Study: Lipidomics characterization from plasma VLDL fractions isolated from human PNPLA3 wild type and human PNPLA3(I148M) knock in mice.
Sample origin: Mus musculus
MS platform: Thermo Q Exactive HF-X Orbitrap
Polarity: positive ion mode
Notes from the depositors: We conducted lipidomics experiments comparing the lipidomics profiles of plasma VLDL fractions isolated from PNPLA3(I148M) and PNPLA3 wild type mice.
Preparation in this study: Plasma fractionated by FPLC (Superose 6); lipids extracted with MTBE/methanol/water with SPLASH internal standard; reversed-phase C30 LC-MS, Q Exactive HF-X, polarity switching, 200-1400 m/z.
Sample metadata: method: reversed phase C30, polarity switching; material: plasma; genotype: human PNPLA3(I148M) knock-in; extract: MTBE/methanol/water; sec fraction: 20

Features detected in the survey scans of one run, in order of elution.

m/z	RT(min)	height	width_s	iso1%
279.157	13.76	1.2e5	59	-
724.523	13.76	1.1e5	10	-
241.096	13.76	1.1e5	26	-
405.125	13.77	1.6e5	67	-
211.144	13.77	1.1e5	8	-
430.364	13.78	1.1e5	15	-
801.720	13.80	1.9e5	17	53
704.522	13.80	1.2e5	13	-
344.047	13.80	1.0e5	48	-
207.149	13.80	1.0e5	37	-
730.686	13.81	2.8e5	16	57
220.935	13.81	1.3e5	39	-
338.217	13.81	1.2e5	48	-
287.183	13.83	1.1e5	30	-
665.582	13.84	5.1e5	18	-
293.197	13.84	1.1e5	5	-
229.105	13.86	1.3e5	18	-
715.667	13.87	4.0e5	16	39
658.541	13.87	2.7e5	7	41
551.241	13.87	1.1e5	33	-
693.687	13.89	3.7e5	14	55
567.492	13.89	1.1e5	10	-
356.909	13.90	1.2e5	49	-
860.617	13.92	1.1e5	7	-
666.586	13.93	2.4e5	18	-
243.019	13.93	1.2e5	16	-
392.288	13.95	1.1e5	8	-
275.277	13.95	1.1e5	40	-
744.591	13.99	1.7e5	12	-
518.515	13.99	1.3e5	23	-
302.305	13.99	1.3e5	59	-
328.285	13.99	1.1e5	22	-
355.246	13.99	1.0e5	12	-
241.070	13.99	1.0e5	31	-
731.607	14.01	4.0e5	11	40
604.551	14.01	1.5e5	18	-
231.135	14.01	1.3e5	44	-
576.557	14.01	1.2e5	19	-
381.340	14.01	1.1e5	8	-
331.209	14.01	1.1e5	31	-
691.599	14.01	1.1e5	11	-
211.144	14.01	1.1e5	11	-
475.463	14.01	1.0e5	10	-
341.230	14.04	1.1e5	20	-
541.451	14.05	1.3e5	65	-
321.264	14.05	1.2e5	11	-
295.213	14.06	1.3e5	26	-
770.690	14.06	1.1e5	21	-
497.425	14.08	1.5e5	319	-
309.167	14.08	1.2e5	63	-
393.338	14.09	1.5e5	6	-
256.087	14.09	1.4e5	153	-
333.240	14.09	1.2e5	53	-
240.153	14.11	1.3e5	43	-
295.249	14.11	1.1e5	15	-
759.674	14.11	1.1e5	14	-
782.568	14.12	4.2e5	13	47
443.183	14.12	1.5e5	72	-
381.150	14.12	1.2e5	16	-
267.193	14.14	1.3e5	70	-
335.219	14.14	1.1e5	31	-
337.138	14.15	1.2e5	54	-
241.202	14.17	3.5e5	435	-
238.166	14.17	1.1e5	7	-
356.285	14.18	1.5e5	72	-
240.171	14.18	1.3e5	26	-
761.671	14.18	1.3e5	14	-
262.113	14.20	2.0e5	208	-
207.085	14.20	1.8e5	66	-
271.176	14.20	1.2e5	11	-
329.029	14.20	1.1e5	42	-
245.172	14.21	2.0e5	66	-
788.608	14.21	1.4e5	14	-
550.539	14.21	1.4e5	71	-
726.612	14.24	1.3e5	11	-
277.202	14.24	1.1e5	9	-
215.139	14.24	1.0e5	7	-
629.504	14.26	1.3e5	19	-
364.305	14.26	1.3e5	39	-
293.172	14.26	1.2e5	19	-
331.209	14.26	1.2e5	14	-
748.521	14.26	1.2e5	40	-
265.177	14.26	1.1e5	14	-
792.554	14.27	3.2e5	7	63
639.496	14.27	1.3e5	4	-
595.524	14.28	1.3e5	58	-
430.364	14.28	1.3e5	30	-
216.146	14.30	1.3e5	70	-
295.213	14.30	1.2e5	9	-
297.203	14.31	1.7e5	312	-
281.160	14.31	1.1e5	15	-
537.395	14.33	2.5e5	11	-
311.256	14.33	1.4e5	64	-
323.145	14.33	1.2e5	11	-
689.644	14.33	1.2e5	20	-
665.461	14.33	1.0e5	8	-
532.440	14.34	1.2e5	10	-
786.686	14.34	1.2e5	17	-
266.148	14.36	1.3e5	46	-
210.160	14.37	1.6e5	117	-
266.173	14.37	1.5e5	111	-
340.332	14.37	1.2e5	26	-
381.149	14.37	1.1e5	13	-
339.214	14.37	1.1e5	36	-
559.518	14.39	2.4e5	15	-
837.621	14.39	1.5e5	18	-
233.154	14.39	1.4e5	19	-
537.536	14.40	3.7e5	16	36
832.583	14.40	3.5e5	11	-
202.646	14.40	1.6e5	10	-
512.301	14.40	1.3e5	79	-
255.145	14.40	1.3e5	93	-
263.187	14.40	1.2e5	19	-
202.652	14.40	1.1e5	8	-
833.586	14.45	2.0e5	11	-
215.175	14.45	1.1e5	28	-
228.117	14.46	1.2e5	78	-
220.935	14.46	1.1e5	19	-
1009.870	14.47	1.8e5	9	-
307.249	14.47	1.4e5	46	-
1112.968	14.47	1.3e5	6	-
321.240	14.47	1.1e5	7	-
981.860	14.49	5.0e5	10	57
1068.943	14.49	4.5e5	10	68
1041.929	14.49	3.9e5	8	-
1067.944	14.49	3.0e5	6	-
245.963	14.49	2.8e5	8	38
1096.971	14.49	2.1e5	8	81
245.971	14.49	1.7e5	7	-
1085.961	14.49	1.5e5	5	-
295.249	14.49	1.4e5	38	-
302.305	14.49	1.2e5	11	-
266.138	14.49	1.1e5	11	-
305.029	14.49	1.1e5	5	-
1158.012	14.50	2.9e5	8	71
998.887	14.50	2.7e5	11	88
246.214	14.50	1.8e5	9	-
246.222	14.50	1.5e5	7	-
665.599	14.50	1.5e5	20	-
408.332	14.50	1.5e5	49	-
306.031	14.50	1.3e5	14	-
235.192	14.50	1.2e5	41	-
227.212	14.50	1.1e5	16	-
321.264	14.50	1.1e5	30	-
1022.962	14.52	1.8e5	5	-
1053.928	14.52	1.8e5	5	-
1113.968	14.52	1.7e5	9	-
224.900	14.52	1.6e5	56	-
251.459	14.52	1.3e5	6	-
277.202	14.52	1.3e5	18	-
251.710	14.52	1.0e5	6	-
1051.971	14.53	2.5e5	6	70
1048.973	14.53	1.3e5	5	-
961.892	14.55	1.6e5	6	-
429.319	14.55	1.3e5	41	-
246.120	14.55	1.2e5	40	-
1007.943	14.56	1.9e5	6	84
209.165	14.56	1.3e5	149	-
343.224	14.56	1.2e5	47	-
494.476	14.56	1.1e5	27	-
217.120	14.56	1.0e5	4	-
452.358	14.58	1.5e5	47	-
275.117	14.58	1.4e5	11	-
309.167	14.58	1.2e5	5	-
393.334	14.58	1.2e5	5	-
808.584	14.61	4.5e5	11	52
274.201	14.61	1.6e5	264	-
595.524	14.61	1.2e5	31	-
267.193	14.61	1.0e5	11	-
703.540	14.62	1.6e5	99	-
279.157	14.64	1.1e5	63	-
204.124	14.65	1.1e5	14	-
430.364	14.66	1.2e5	13	-
240.171	14.66	1.2e5	6	-
323.146	14.68	1.4e5	27	-
263.187	14.68	1.1e5	9	-
229.191	14.69	1.1e5	7	-
647.559	14.71	3.4e5	11	-
216.146	14.71	1.1e5	15	-
740.579	14.71	1.1e5	14	-
393.335	14.72	1.2e5	15	-
645.499	14.72	1.2e5	16	-
476.307	14.72	1.1e5	37	-
421.352	14.72	1.1e5	40	-
546.286	14.74	1.6e5	54	-
405.125	14.74	1.6e5	84	-
364.305	14.74	1.3e5	49	-
219.086	14.74	1.2e5	15	-
560.525	14.75	2.2e5	16	-
684.557	14.75	2.2e5	6	56
625.577	14.75	1.7e5	10	-
648.562	14.75	1.6e5	12	-
309.131	14.75	1.4e5	114	-
356.909	14.77	1.4e5	120	-
541.451	14.80	1.4e5	99	-
251.125	14.81	1.5e5	229	-
679.635	14.81	1.2e5	45	-
221.101	14.81	1.2e5	28	-
557.446	14.83	1.3e5	173	-
302.305	14.83	1.2e5	28	-
207.149	14.84	1.2e5	13	-
790.589	14.87	1.5e5	68	-
714.659	14.87	1.0e5	16	-
270.156	14.87	1.0e5	19	-
496.385	14.89	1.2e5	73	-
744.555	14.90	3.4e5	10	47
261.243	14.91	1.0e5	5	-
240.190	14.95	1.5e5	43	-
381.340	14.95	1.3e5	42	-
339.214	14.95	1.3e5	101	-
218.108	14.95	1.2e5	16	-
532.530	14.96	1.5e5	28	-
561.572	14.96	1.1e5	20	-
203.150	14.98	1.2e5	73	-
263.187	14.99	1.1e5	35	-
321.264	14.99	1.1e5	4	-
245.172	15.00	1.8e5	154	-
785.233	15.00	1.7e5	5	-
235.192	15.00	1.2e5	37	-
256.191	15.00	1.2e5	15	-
277.202	15.00	1.0e5	23	-
240.153	15.02	1.4e5	152	-
723.514	15.02	1.0e5	25	-
291.254	15.03	1.3e5	47	-
321.240	15.03	1.1e5	4	-
335.219	15.05	1.1e5	22	-
776.560	15.06	1.7e5	7	-
331.209	15.06	1.0e5	13	-
836.617	15.08	1.4e5	10	-
432.238	15.09	1.1e5	20	-
271.188	15.11	1.2e5	11	-
393.335	15.12	1.3e5	13	-
228.146	15.12	1.1e5	37	-
258.156	15.14	1.2e5	67	-
246.243	15.14	1.1e5	46	-
392.288	15.14	1.1e5	21	-
309.167	15.14	1.0e5	21	-
263.149	15.14	1.0e5	17	-
378.321	15.15	1.1e5	15	-
272.186	15.18	1.0e5	5	-
660.557	15.21	1.9e5	5	-
221.101	15.23	1.1e5	10	-
204.124	15.23	1.1e5	13	-
746.606	15.24	2.3e5	19	46
339.052	15.26	1.1e5	36	-
321.264	15.27	1.2e5	31	-
266.138	15.27	1.1e5	12	-
409.372	15.27	1.0e5	7	-
824.617	15.29	1.6e5	12	71
629.504	15.29	1.1e5	13	-
294.228	15.30	1.2e5	38	-
679.635	15.30	1.1e5	31	-
256.191	15.30	1.1e5	35	-
343.246	15.30	1.1e5	17	-
353.230	15.33	1.2e5	47	-
778.576	15.37	1.9e5	8	-
429.319	15.37	1.2e5	50	-
546.286	15.37	1.1e5	11	-
249.156	15.37	1.0e5	16	-
240.171	15.40	1.3e5	67	-
291.254	15.40	1.2e5	11	-
204.124	15.40	1.1e5	20	-
307.188	15.40	1.0e5	15	-
287.183	15.43	1.3e5	12	-
331.209	15.43	1.3e5	67	-
211.144	15.43	1.2e5	9	-
268.102	15.43	1.1e5	39	-
349.235	15.43	1.0e5	19	-
561.572	15.46	1.3e5	15	-
271.188	15.48	1.1e5	20	-
752.559	15.49	1.1e5	4	-
309.131	15.49	1.1e5	11	-
800.618	15.51	3.9e5	11	50
233.154	15.51	1.4e5	83	-
228.117	15.51	1.3e5	63	-
534.544	15.51	1.1e5	16	-
277.202	15.51	1.1e5	7	-
227.212	15.51	1.1e5	17	-
546.286	15.52	1.1e5	5	-
309.167	15.52	1.1e5	21	-
266.148	15.54	1.4e5	71	-
596.598	15.54	1.0e5	8	-
321.204	15.54	1.0e5	16	-
610.541	15.55	2.9e5	7	39
796.622	15.55	1.4e5	8	-
207.149	15.55	1.0e5	36	-
679.635	15.57	1.4e5	21	-
521.455	15.57	1.3e5	12	-
665.600	15.57	1.2e5	46	-
428.389	15.57	1.1e5	17	-
313.198	15.58	1.7e5	419	-
271.176	15.58	1.2e5	4	-
392.288	15.58	1.2e5	15	-
726.611	15.58	1.1e5	9	-
294.228	15.58	1.0e5	11	-
1011.907	15.60	2.5e5	15	-
641.512	15.60	2.2e5	6	61
243.156	15.61	2.4e5	376	-
216.146	15.61	1.2e5	49	-
281.233	15.61	1.1e5	6	-
430.364	15.62	1.1e5	17	-
222.171	15.62	1.1e5	8	-
785.653	15.65	3.5e5	11	45
1033.890	15.65	1.6e5	10	71
263.187	15.65	1.1e5	9	-
629.504	15.65	1.0e5	10	-
1012.910	15.67	2.0e5	16	71
281.160	15.67	1.2e5	59	-
476.307	15.67	1.1e5	26	-
278.160	15.68	1.0e5	36	-
243.019	15.71	1.2e5	57	-
201.123	15.71	1.0e5	7	-
261.066	15.73	3.9e5	327	-
291.254	15.73	1.3e5	11	-
381.340	15.73	1.3e5	57	-
335.219	15.73	1.2e5	5	-
228.146	15.74	1.3e5	27	-
263.187	15.74	1.2e5	17	-
229.105	15.76	1.4e5	95	-
762.601	15.77	3.2e5	12	55
1072.943	15.77	1.2e5	23	-
219.086	15.77	1.1e5	41	-
437.193	15.77	1.1e5	16	-
578.571	15.79	1.1e5	12	-
759.638	15.80	2.0e5	12	-
621.630	15.80	2.0e5	9	-
268.102	15.80	1.2e5	11	-
641.598	15.82	3.8e5	11	50
772.622	15.82	1.0e5	7	-
760.635	15.83	2.0e5	6	-
643.611	15.83	1.9e5	8	-
550.539	15.83	1.4e5	97	-
321.240	15.83	1.1e5	7	-
730.662	15.83	1.1e5	10	-
632.582	15.85	1.5e5	16	-
293.209	15.85	1.2e5	174	-
372.280	15.85	1.2e5	27	-
294.228	15.85	1.1e5	6	-
277.202	15.85	1.1e5	18	-
246.120	15.86	1.2e5	15	-
235.191	15.86	1.1e5	14	-
291.254	15.88	1.2e5	25	-
665.598	15.88	1.1e5	11	-
321.264	15.88	1.0e5	6	-
726.610	15.91	1.7e5	18	-
810.600	15.91	1.4e5	7	-
299.258	15.92	3.3e5	6	-
346.333	15.92	2.3e5	7	-
786.686	15.92	1.6e5	17	-
452.358	15.92	1.4e5	92	-
366.139	15.92	1.4e5	118	-
222.135	15.92	1.4e5	86	-
546.286	15.92	1.2e5	6	-
987.894	15.92	1.1e5	21	-
302.305	15.92	1.1e5	15	-
238.166	15.92	1.1e5	10	-
570.548	15.94	2.3e5	6	45
759.674	15.94	1.6e5	11	-
626.514	15.94	1.5e5	4	-
266.148	15.94	1.4e5	17	-
747.523	15.95	1.3e5	16	-
313.162	15.95	1.3e5	74	-
227.212	15.95	1.3e5	17	-
321.204	15.95	1.3e5	9	-
409.198	15.95	1.2e5	12	-
437.193	15.95	1.2e5	10	-
207.149	15.95	1.1e5	38	-
390.298	15.95	1.1e5	16	-
801.494	15.95	1.1e5	5	-
212.176	15.95	1.0e5	7	-
740.578	15.96	1.6e5	5	-
770.691	15.96	1.3e5	21	-
392.288	15.96	1.2e5	30	-
488.504	15.98	1.4e5	16	-
224.897	15.98	1.1e5	6	-
751.633	15.98	1.1e5	16	-
293.197	16.01	1.2e5	8	-
629.504	16.01	1.1e5	5	-
665.598	16.03	1.1e5	7	-
278.269	16.03	1.1e5	8	-
246.120	16.04	1.2e5	22	-
218.108	16.04	1.1e5	5	-
373.183	16.04	1.1e5	5	-
216.146	16.05	1.3e5	19	-
341.230	16.05	1.1e5	11	-
333.240	16.07	1.7e5	198	-
578.660	16.07	1.4e5	5	-
814.632	16.07	1.4e5	13	-
340.332	16.07	1.2e5	29	-
211.093	16.08	1.7e5	275	-
241.070	16.08	1.0e5	29	-
384.347	16.10	1.5e5	274	-
265.177	16.10	1.0e5	8	-
267.193	16.11	1.3e5	105	-
679.635	16.11	1.2e5	12	-
282.118	16.11	1.2e5	11	-
723.514	16.11	1.2e5	14	-
277.202	16.11	1.2e5	27	-
201.123	16.11	1.1e5	7	-
785.653	16.14	2.8e5	11	45
